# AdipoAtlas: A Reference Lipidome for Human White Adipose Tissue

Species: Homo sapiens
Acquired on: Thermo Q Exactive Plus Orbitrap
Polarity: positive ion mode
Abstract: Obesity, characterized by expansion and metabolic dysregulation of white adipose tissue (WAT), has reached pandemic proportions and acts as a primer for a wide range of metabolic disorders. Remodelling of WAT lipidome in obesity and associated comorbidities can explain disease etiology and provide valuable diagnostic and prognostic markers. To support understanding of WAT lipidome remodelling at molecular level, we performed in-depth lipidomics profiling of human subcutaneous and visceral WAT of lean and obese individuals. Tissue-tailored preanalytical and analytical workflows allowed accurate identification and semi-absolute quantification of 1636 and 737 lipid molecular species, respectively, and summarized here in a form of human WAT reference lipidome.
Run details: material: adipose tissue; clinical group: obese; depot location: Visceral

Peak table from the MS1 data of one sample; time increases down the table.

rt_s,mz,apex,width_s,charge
192,377.735,2.2e6,17,-
193,378.236,5.0e5,16,-
193,163.098,1.9e6,3,1
193,177.113,4.7e5,3,-
193,161.082,4.6e5,3,-
193,217.120,4.5e5,3,-
193,206.140,4.0e5,3,-
193,219.135,3.6e5,3,-
193,214.095,3.5e5,12,-
193,229.120,3.1e5,5,-
193,175.098,3.1e5,12,-
193,233.151,2.9e5,11,-
193,164.093,2.8e5,5,-
193,191.129,2.1e5,10,-
194,214.084,3.6e5,8,-
194,608.385,2.0e6,9,1
194,262.238,2.2e5,8,-
194,384.217,2.1e5,20,-
195,652.411,2.2e6,16,1
195,326.709,1.6e6,16,-
195,736.432,1.4e6,16,1
195,323.181,1.1e6,20,1
195,405.195,4.9e5,20,1
195,379.711,4.1e5,16,-
195,206.140,3.9e5,2,-
195,337.700,3.0e5,11,-
195,657.366,2.1e5,9,-
195,368.720,1.3e6,15,2
195,360.206,2.2e5,4,-
196,383.213,1.1e6,20,-
196,371.363,4.9e5,6,1
196,615.455,2.1e5,6,2
196,441.332,5.5e5,6,1
196,747.393,2.9e5,18,1
196,199.006,2.1e5,14,-
198,522.597,1.8e6,6,1
198,165.077,2.7e5,7,-
198,741.387,2.1e5,13,-
198,214.085,2.8e5,11,-
199,400.357,1.2e6,18,-
199,290.248,7.7e5,5,1
199,244.263,4.9e5,7,1
199,391.284,2.1e5,73,-
200,151.098,1.7e6,6,1
200,153.113,1.5e6,6,1
200,165.113,1.3e6,6,1
200,178.109,8.9e5,6,-
200,192.124,8.3e5,7,-
200,190.109,6.5e5,7,-
200,176.093,6.2e5,6,-
200,228.232,4.5e5,6,1
200,180.124,4.2e5,11,-
200,204.124,3.9e5,7,-
200,179.129,3.8e5,4,-
200,167.093,3.3e5,6,-
200,202.109,3.1e5,12,-
200,374.200,3.1e5,10,-
200,179.093,2.9e5,4,-
200,158.092,2.8e5,6,-
200,181.108,2.8e5,4,-
200,206.104,2.1e5,4,-
200,152.082,2.1e5,11,-
200,188.093,2.0e5,6,-
200,201.976,2.3e5,52,-
201,199.006,2.3e5,9,-
201,494.566,6.7e5,6,1
201,401.360,3.0e5,20,-
202,343.332,1.1e6,6,1
202,203.139,2.5e5,9,-
202,256.191,2.0e5,50,-
203,206.140,2.3e5,3,-
203,280.175,2.1e5,21,-
204,325.191,4.9e5,6,1
204,462.342,3.6e5,12,1
205,244.227,3.3e5,11,-
205,218.129,2.1e5,5,-
205,177.055,8.1e5,165,-
206,214.084,3.4e5,9,-
206,198.997,2.1e5,24,-
206,368.425,4.7e5,5,1
206,206.140,2.8e5,3,-
207,214.095,3.0e5,9,-
207,260.176,3.1e5,5,-
207,421.259,2.4e5,15,2
208,199.006,2.8e5,12,-
208,485.308,2.6e5,10,-
208,326.232,4.4e5,5,-
208,174.957,2.4e5,58,-
208,198.996,2.1e5,3,-
209,242.284,1.0e6,5,1
209,184.170,4.9e5,6,-
209,206.175,1.7e6,7,1
209,420.228,2.2e5,5,-
211,201.002,2.7e5,32,-
211,198.997,2.4e5,4,-
211,151.098,1.9e6,4,-
211,192.124,8.2e5,4,-
211,178.109,7.7e5,4,-
211,190.109,6.5e5,5,-
211,176.093,5.4e5,5,-
211,228.116,4.2e5,15,-
211,204.124,4.1e5,4,-
211,184.003,2.4e5,21,-
212,163.098,1.1e6,5,1
212,161.082,2.9e5,4,-
212,645.429,4.8e5,38,-
213,153.113,2.0e6,4,1
213,165.114,1.4e6,4,-
213,167.129,8.7e5,4,-
213,180.124,5.9e5,4,-
213,194.140,5.3e5,4,-
213,155.129,4.6e5,4,-
213,167.093,4.2e5,5,-
213,169.108,4.2e5,4,-
213,179.129,4.1e5,4,-
213,154.097,3.9e5,4,-
213,158.092,3.7e5,4,-
213,219.135,3.5e5,4,-
213,234.206,3.5e5,9,-
213,206.140,3.4e5,4,-
213,179.093,3.2e5,6,-
213,233.151,3.2e5,5,-
213,152.118,3.1e5,5,-
213,169.145,2.7e5,3,-
213,208.156,2.5e5,4,-
213,156.077,2.4e5,3,-
213,286.310,2.4e5,6,-
213,520.240,2.1e5,19,-
214,284.295,7.2e5,7,-
214,457.277,2.5e5,11,-
215,452.322,6.1e5,12,1
215,216.085,2.5e6,121,-
215,214.084,3.7e5,7,-
215,214.095,3.1e5,17,-
216,214.253,2.2e6,5,1
216,201.072,1.3e6,55,-
217,165.965,2.1e5,53,-
217,637.468,2.4e5,7,2
218,158.978,9.9e5,59,-
218,202.994,2.3e6,60,-
218,667.442,5.5e5,44,-
219,645.931,3.6e5,31,2
219,659.481,3.0e5,10,2
219,162.005,2.2e5,21,-
220,151.098,9.2e5,5,-
220,165.113,5.2e5,5,-
220,178.109,4.2e5,5,-
220,214.084,3.9e5,13,-
220,337.700,2.8e5,6,-
220,279.931,2.0e5,21,-
220,193.986,1.3e6,59,-
221,159.016,4.7e5,31,-
221,244.144,2.0e5,8,-
221,605.414,2.6e5,10,-
222,203.069,2.2e5,20,-
222,631.915,9.1e5,38,2
222,164.967,6.2e5,69,-
222,322.956,2.8e5,34,-
222,681.457,2.4e5,35,-
223,228.232,1.4e6,7,1
223,193.986,1.2e6,17,-
223,184.144,6.4e5,30,1
223,320.958,6.1e5,25,-
223,201.002,2.2e5,4,-
223,183.061,2.2e6,51,-
223,201.997,6.8e5,68,-
223,182.032,5.7e5,15,-
223,282.206,2.9e5,23,-
223,297.991,2.7e5,23,-
223,605.079,2.6e5,9,-
224,454.347,4.7e5,22,-
224,205.038,2.5e5,46,-
225,820.584,1.2e6,5,1
225,212.176,9.9e5,6,1
225,388.393,5.2e5,4,1
225,315.964,4.3e5,31,-
225,726.543,4.1e5,16,-
225,214.085,3.3e5,5,-
225,176.023,1.5e6,52,1
225,217.049,1.1e6,36,-
226,297.942,2.4e5,20,-
226,298.347,1.5e6,6,1
226,631.413,1.3e6,49,-
226,165.113,4.8e5,8,-
226,475.325,3.7e5,20,1
226,185.059,3.4e5,37,-
226,180.978,3.0e5,25,-
226,818.567,2.8e5,7,1
226,710.416,2.0e5,28,-
227,219.174,1.7e6,7,1
227,458.280,4.3e5,5,1
227,804.590,2.7e5,11,-
227,401.724,3.3e5,11,-
228,756.590,2.4e5,6,-
228,802.573,2.1e5,16,1
228,317.959,2.0e5,26,-
228,792.553,2.2e6,8,-
228,360.362,1.8e6,5,1
228,214.095,3.8e5,10,-
228,210.160,3.7e5,9,-
